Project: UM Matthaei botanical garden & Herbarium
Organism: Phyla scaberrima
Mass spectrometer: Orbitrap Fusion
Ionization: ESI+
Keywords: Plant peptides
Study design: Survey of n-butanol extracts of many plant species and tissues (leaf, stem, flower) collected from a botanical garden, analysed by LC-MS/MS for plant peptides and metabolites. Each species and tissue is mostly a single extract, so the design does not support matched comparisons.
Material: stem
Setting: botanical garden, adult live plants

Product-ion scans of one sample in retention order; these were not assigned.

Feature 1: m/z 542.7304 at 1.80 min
60.0904=3 122.9245=60 124.0120=3 206.8854=100 290.8460=26
465.1493=4 481.7279=4

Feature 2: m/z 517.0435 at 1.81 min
139.9377=2 177.0244=6 192.9982=100 208.9721=43 347.0331=24
363.0069=12 381.8824=2 397.7677=3 458.7331=2

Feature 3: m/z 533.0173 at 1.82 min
73.0123=6 81.9880=7 192.9984=93 208.9723=100 210.9700=7
337.6852=12 363.0067=35

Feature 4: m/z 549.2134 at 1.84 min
52.0530=3 74.0243=4 87.0557=13 104.8474=4 133.0607=100
145.0499=3 146.9816=4 163.0599=6 206.0549=19 207.0587=11
337.6607=8 337.6964=6 367.1172=4

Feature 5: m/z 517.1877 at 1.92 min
74.0242=4 86.0968=24 87.0557=17 87.1004=5 132.1019=37
133.0606=100 133.1055=15 160.0763=4 163.0382=3 323.1409=3
347.9465=3 427.1815=4 457.1953=11 481.2004=4 499.2073=11

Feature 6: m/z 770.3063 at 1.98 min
109.0655=3 151.0748=2 179.0699=33 197.0804=27 215.0910=100
270.8847=2 337.6629=4 341.1223=6 359.1335=5 377.1411=3
385.1743=5 386.1787=5 710.0148=2 745.7540=4

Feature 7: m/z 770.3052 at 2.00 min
62.9530=3 96.0441=4 112.1165=4 179.0701=37 197.0807=35
215.0912=100 341.1229=5 341.8054=4 359.1333=4 385.1751=14
386.1793=8 465.2862=5

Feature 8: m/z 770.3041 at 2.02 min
55.9331=3 179.0697=43 197.0802=27 206.8327=6 215.0908=100
281.0311=5 285.2937=5 341.1204=6 385.1748=13 386.1771=12
600.1107=5 740.9935=6

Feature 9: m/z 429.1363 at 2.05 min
127.0694=2 146.0600=3 148.0391=5 176.0703=16 203.0516=2
249.0728=3 253.1275=2 262.9081=2 267.0838=5 327.3830=2
351.1320=10 369.1439=100 429.1301=76

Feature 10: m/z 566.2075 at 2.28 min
123.0438=4 136.0755=28 165.0544=48 182.0809=100

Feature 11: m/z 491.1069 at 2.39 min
58.0470=4 221.8004=6 253.0379=23 287.0434=20 293.0315=10
311.0420=25 325.0578=85 337.7050=9 343.0691=100 445.1002=17
463.1088=29 491.1044=15

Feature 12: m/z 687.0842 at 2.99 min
118.9481=5 218.0874=5 250.9624=7 326.9568=6 341.2266=6
344.9702=13 351.9865=7 352.9947=100 371.0046=57 379.0295=7
458.9678=6 493.3421=6 672.1810=6 682.2490=7

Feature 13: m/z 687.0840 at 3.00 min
91.8658=4 100.9039=3 221.8721=4 268.9735=6 274.9612=5
286.9633=5 304.9753=4 331.7147=4 344.9704=13 351.9900=5
352.9943=100 362.9796=5 370.0880=4 371.0052=62 379.0316=11
428.2751=4

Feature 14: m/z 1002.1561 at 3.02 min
95.0402=3 171.1648=4 254.0965=3 325.9510=6 328.6557=5
343.9605=8 351.9868=100 369.9972=79 378.0249=46 421.7972=4
667.6412=4 745.6257=5 898.7065=4

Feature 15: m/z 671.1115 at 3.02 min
85.0288=5 163.0386=8 174.9717=5 210.9907=10 219.0177=4
229.0013=10 253.0010=6 271.0125=11 277.0037=7 295.0125=7
319.0112=4 337.0223=98 347.0058=5 355.0328=100 373.0433=66
397.0443=21 442.7792=4 473.0388=14 491.0487=46 509.0607=39
517.0828=5 671.1180=6

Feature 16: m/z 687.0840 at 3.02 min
51.9340=2 79.1133=3 131.0182=2 180.8751=3 234.9883=3
250.9636=6 268.9722=4 292.9719=4 326.9571=5 334.9840=5
344.9683=11 352.9944=100 354.2595=3 362.9802=4 371.0054=54
379.0309=9 437.7268=3 444.9193=3 484.0124=4 487.3020=3

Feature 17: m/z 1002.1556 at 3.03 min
343.9599=6 351.9868=100 369.9972=69 378.0239=39 593.4295=3
916.4435=3

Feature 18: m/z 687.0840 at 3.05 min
108.1278=3 115.0500=2 268.9744=6 276.9994=4 292.9729=4
326.9583=4 344.9681=13 351.9906=5 352.9944=100 362.9798=4
371.0050=58 379.0312=11 462.8867=3 540.7844=3 547.0206=3
569.0993=3

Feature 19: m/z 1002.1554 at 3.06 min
81.0640=5 132.1521=6 287.8392=6 343.9601=8 351.9869=100
369.9976=73 378.0231=31 745.6598=11 746.7670=7

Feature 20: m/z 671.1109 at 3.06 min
84.8639=5 174.9714=6 229.0010=9 253.0017=12 271.0122=11
319.0169=7 337.0223=94 355.0326=100 373.0431=72 397.0442=19
473.0345=8 491.0460=49 509.0586=39

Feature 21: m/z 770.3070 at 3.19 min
109.0648=5 151.0754=4 179.0699=37 197.0805=27 215.0910=100
341.1224=6 359.1329=7 377.1425=2 394.1681=3

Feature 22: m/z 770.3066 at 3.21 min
109.0650=4 151.0752=4 179.0699=36 197.0804=28 215.0910=100
341.1224=6 359.1331=6 394.1695=3

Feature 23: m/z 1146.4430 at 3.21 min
109.0650=5 151.0756=2 179.0699=34 197.0804=22 215.0910=100
233.1025=3 244.0777=2 341.1220=8 359.1320=8 377.1423=3
394.1718=8 1075.5785=2

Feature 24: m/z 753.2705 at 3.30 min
90.0027=3 146.0601=8 159.8707=2 188.0703=100 205.0968=48
207.0652=21 293.6853=3 353.8319=3 369.1184=3 399.0645=6
513.2451=3 542.4984=3 552.3222=3 597.4235=3

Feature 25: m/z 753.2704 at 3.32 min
146.0604=6 188.0702=100 205.0968=43 207.0648=26 369.1161=6
399.0663=3

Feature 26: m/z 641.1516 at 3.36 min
55.9129=3 137.0231=58 163.0199=14 181.0295=6 249.9955=4
280.1039=4 298.2449=4 299.0361=16 316.0508=4 317.0460=100
359.9130=4 368.1626=4 463.4806=4

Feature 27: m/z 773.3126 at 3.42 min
129.0545=2 303.0491=100 369.1800=19 465.1017=45

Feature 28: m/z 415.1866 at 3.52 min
108.0806=3 150.9060=1 160.0748=2 162.0532=3 166.0863=1
202.9483=1 204.0652=20 212.1277=28 224.1265=2 257.0868=1
268.1158=4 270.1312=2 311.1368=2 355.1614=3 369.1385=2
369.1471=1 369.1780=5 383.1515=2 383.1934=3 397.1756=1
398.1768=1 415.1818=100

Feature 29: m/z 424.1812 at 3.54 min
114.1296=6 131.0343=8 139.0384=21 141.0537=8 153.0021=6
167.0709=6 177.0541=11 181.0852=11 183.0643=37 186.2192=7
195.0647=94 205.1663=6 209.0800=20 227.0910=91 337.6729=7
373.0976=6 383.1956=7 424.1861=100

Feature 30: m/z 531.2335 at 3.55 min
175.0382=3 191.0011=2 194.0591=2 207.0650=24 291.1486=3
319.1413=2 323.1743=39 351.1689=9 531.2319=100

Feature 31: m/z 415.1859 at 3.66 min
174.0926=2 223.8622=2 277.1286=2 279.1489=5 323.1400=4
337.1531=3 338.1613=8 355.1643=100 369.1421=5 383.1572=6
383.1957=22 398.1844=2 415.1818=78

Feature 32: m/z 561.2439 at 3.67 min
60.9054=2 90.0190=2 92.9836=1 163.0388=11 231.9625=1
297.9573=2 365.1874=3 381.1809=25 529.4221=2 543.2366=8
561.2438=100

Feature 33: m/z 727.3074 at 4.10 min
143.1905=3 170.0960=5 179.0707=6 226.0862=6 263.1528=7
280.1311=7 291.1486=15 294.1479=14 321.0583=8 323.1746=100
337.8767=4 339.0693=5 351.1696=15 638.4408=4 657.6168=4
727.3069=68

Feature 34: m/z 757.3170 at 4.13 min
53.0425=4 63.8886=4 77.0463=5 166.0847=6 179.0701=6
224.2670=5 226.0845=6 230.8999=5 272.8916=5 291.1490=7
312.3047=5 323.1750=100 337.0488=5 351.1691=9 381.1802=18
383.1957=6 410.8328=5 506.0941=6 745.7219=9 757.3159=82

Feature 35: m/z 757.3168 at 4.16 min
90.9245=4 132.0791=4 155.8378=3 212.9736=4 226.0850=5
291.1494=10 323.1747=100 351.1692=11 369.1775=11 381.1797=21
739.2987=11 757.3163=90

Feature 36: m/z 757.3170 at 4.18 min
58.9526=3 60.8883=3 81.0343=3 118.8450=3 179.0712=6
226.0869=7 227.1181=4 280.1346=4 291.1502=12 294.1528=5
319.1463=6 323.1747=92 351.1718=11 365.1884=5 369.1809=5
381.1820=13 383.1985=5 525.2258=4 595.2662=4 613.2899=4
739.3062=10 757.3160=100

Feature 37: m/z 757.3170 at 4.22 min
107.0497=6 139.0381=3 179.0701=3 226.0851=5 227.0897=3
263.1550=6 280.1333=4 291.1498=10 294.1490=6 307.1441=3
323.1747=82 339.1707=8 351.1688=15 365.1863=3 369.1812=11
381.1798=18 383.1967=12 540.2844=3 543.2324=3 727.9915=3
739.3054=11 757.3162=100

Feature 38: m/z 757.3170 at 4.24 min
84.1081=3 179.0698=3 226.0867=5 227.1181=6 291.1482=7
307.1470=3 319.1440=4 319.7242=3 321.1614=6 323.1747=88
339.1701=7 351.1699=18 353.1845=3 365.6630=3 369.1461=4
381.1794=17 383.1953=14 411.1253=9 559.3229=3 739.3005=5
746.9064=6 757.3167=100

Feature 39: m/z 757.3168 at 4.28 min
194.0600=3 226.0858=7 227.1175=3 232.7922=3 263.1527=4
280.1310=6 291.1494=14 307.1396=4 323.1746=100 323.2130=6
337.6641=4 339.1713=6 351.1703=25 369.1797=5 381.1806=6
383.1968=5 513.2192=5 547.0998=3 639.5544=3 661.8152=4
739.3046=13 757.3160=62

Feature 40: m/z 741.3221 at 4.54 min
107.0496=5 179.0700=4 197.1072=9 223.8309=4 291.1493=7
294.1462=4 323.1752=28 351.1697=21 353.1842=12 369.1809=8
371.1896=9 372.1931=5 579.2661=6 723.3114=5 741.3207=100

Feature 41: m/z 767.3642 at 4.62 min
339.1697=18 369.1801=82 399.1906=100 429.2005=3

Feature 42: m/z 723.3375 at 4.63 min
323.1385=19 355.1643=100 369.1801=76 465.2144=2

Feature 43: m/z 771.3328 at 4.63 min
85.0288=2 151.0748=1 161.0594=2 179.0703=5 193.0857=6
211.0962=4 227.1175=7 241.1329=2 293.1644=2 321.1605=5
337.6628=2 339.1705=5 353.1842=2 365.1831=11 381.1796=28
399.1897=6 591.2695=3 609.2767=5 711.3081=3 745.5858=3
753.3207=3 771.3315=100

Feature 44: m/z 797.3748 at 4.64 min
339.1697=9 369.1801=57 399.1905=100 429.2010=51

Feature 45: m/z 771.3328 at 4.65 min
69.0526=4 136.0750=6 179.0697=9 227.1179=5 274.7399=5
302.3099=4 304.9587=5 365.1869=12 381.1789=36 429.7757=5
531.2549=5 674.3934=6 685.8120=5 708.3105=5 771.3317=100

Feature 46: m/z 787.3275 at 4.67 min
118.1438=6 118.9444=5 227.1182=12 230.2269=6 230.8806=6
381.1801=24 543.2296=14 769.3129=13 780.3000=6 787.3264=100

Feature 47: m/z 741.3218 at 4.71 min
98.0968=2 108.0814=3 122.0970=4 144.0810=2 179.0703=2
193.0862=4 194.0599=2 220.1125=2 226.0872=2 244.0967=2
248.1058=2 249.1146=2 263.1536=3 280.1335=6 291.1486=13
319.1429=8 323.1749=46 323.2132=3 325.1885=4 351.1693=14
369.1827=6 741.3214=100

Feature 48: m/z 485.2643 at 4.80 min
89.9851=3 179.0338=7 244.0960=4 319.1436=68 337.1537=20
351.1692=60 376.1913=3 379.1649=25 393.2162=8 411.1908=100
453.2191=6 467.2543=61

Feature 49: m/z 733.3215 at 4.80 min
351.1700=8 367.1643=100 559.2086=3 687.2491=10

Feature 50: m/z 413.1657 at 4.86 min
123.1043=13 144.0805=4 185.1068=8 228.1012=18 277.1693=7
283.1068=34 299.1191=17 305.1279=100 308.1500=4 321.1152=5
321.1584=4 336.1825=10 347.1381=6 348.1448=4 353.1854=16
375.1570=13 381.1418=4 391.1701=9 396.2055=4 404.6519=26
405.1535=6 413.1657=83

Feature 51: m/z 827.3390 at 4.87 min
146.0366=3 220.1242=3 247.8896=3 249.1389=3 263.1174=24
289.1336=5 310.9839=3 317.1319=4 349.1093=5 349.1538=100
402.2316=3 505.2447=6 582.2214=4 599.2514=6 611.2686=17
629.2845=5 674.3483=4 740.3398=8 751.3217=4 783.3481=22
806.9099=4 827.3384=46

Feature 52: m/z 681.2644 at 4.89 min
64.9806=1 208.0758=4 234.1274=3 234.9874=2 240.1016=2
242.0818=2 243.1130=2 250.1230=2 262.1227=3 277.1688=3
290.1172=1 294.1481=10 305.1642=16 337.1901=22 363.3197=2
365.1878=7 383.1510=3 522.2607=2 587.1305=2 663.2501=9
681.2640=100

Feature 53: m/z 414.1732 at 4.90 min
72.0447=4 123.1035=5 144.0800=5 184.0983=3 185.1070=13
228.1000=3 229.1043=14 284.1148=35 285.1215=3 300.1281=20
306.1357=100 322.1235=9 337.1859=7 348.1444=5 349.1545=7
354.1885=11 376.1647=17 376.6630=5 392.1739=5 405.6594=38
406.1623=9 414.1690=96

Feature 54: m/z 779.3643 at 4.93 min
339.1698=11 381.1802=11 399.1906=100

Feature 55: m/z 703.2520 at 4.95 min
144.0805=21 277.1330=2 323.1741=2 381.1799=94 511.1852=11
529.1950=3 657.2425=10 685.2369=21 703.2476=100

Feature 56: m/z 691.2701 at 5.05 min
60.0640=2 295.1074=30 296.1144=7 367.1645=100 390.1224=3
392.7929=3 564.4498=3 619.2098=10 691.2697=58

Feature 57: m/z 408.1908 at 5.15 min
144.0803=3 185.1069=60 186.1104=4 223.1066=3 278.1331=35
300.1278=100 316.1408=6 351.1696=5 383.6635=3

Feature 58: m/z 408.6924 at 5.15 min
144.0804=4 185.1069=74 186.1104=13 223.1068=4 278.1331=38
292.1157=5 300.1278=100 301.1308=6 316.1412=5 351.1699=6
352.1746=2 383.6638=3 384.1658=4 392.1780=2 392.6790=2
408.6931=6

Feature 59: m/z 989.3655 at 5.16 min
171.0911=7 199.0862=100 253.1171=4 281.1129=2 297.1073=47
325.1025=19 451.1958=2 495.1867=30

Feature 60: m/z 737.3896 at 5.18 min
324.1828=3 341.1850=15 380.2084=24 397.2112=100

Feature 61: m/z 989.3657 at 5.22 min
69.9456=4 78.9319=4 95.0313=5 109.9998=5 189.9013=5
199.0861=100 266.2714=5 276.7736=6 297.1078=47 298.1068=5
308.9452=5 325.1007=28 380.3997=5 495.1854=27 541.6238=5

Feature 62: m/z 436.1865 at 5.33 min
144.0802=4 170.0954=2 171.0914=1 199.0866=1 208.0963=3
221.1081=1 223.1240=1 236.8211=1 249.1371=2 250.1062=11
251.1537=19 276.1371=2 303.1477=2 331.1435=34 333.1530=1
335.1718=2 360.1676=1 364.1641=5 404.1974=9 408.1537=2
436.1806=100

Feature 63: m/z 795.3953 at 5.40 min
189.0999=3 192.8573=3 242.9119=3 280.1358=3 337.7498=4
366.1937=5 383.1953=79 396.2042=13 410.8799=3 413.2065=100
653.1863=3 698.5775=3 745.5771=4 745.6981=4
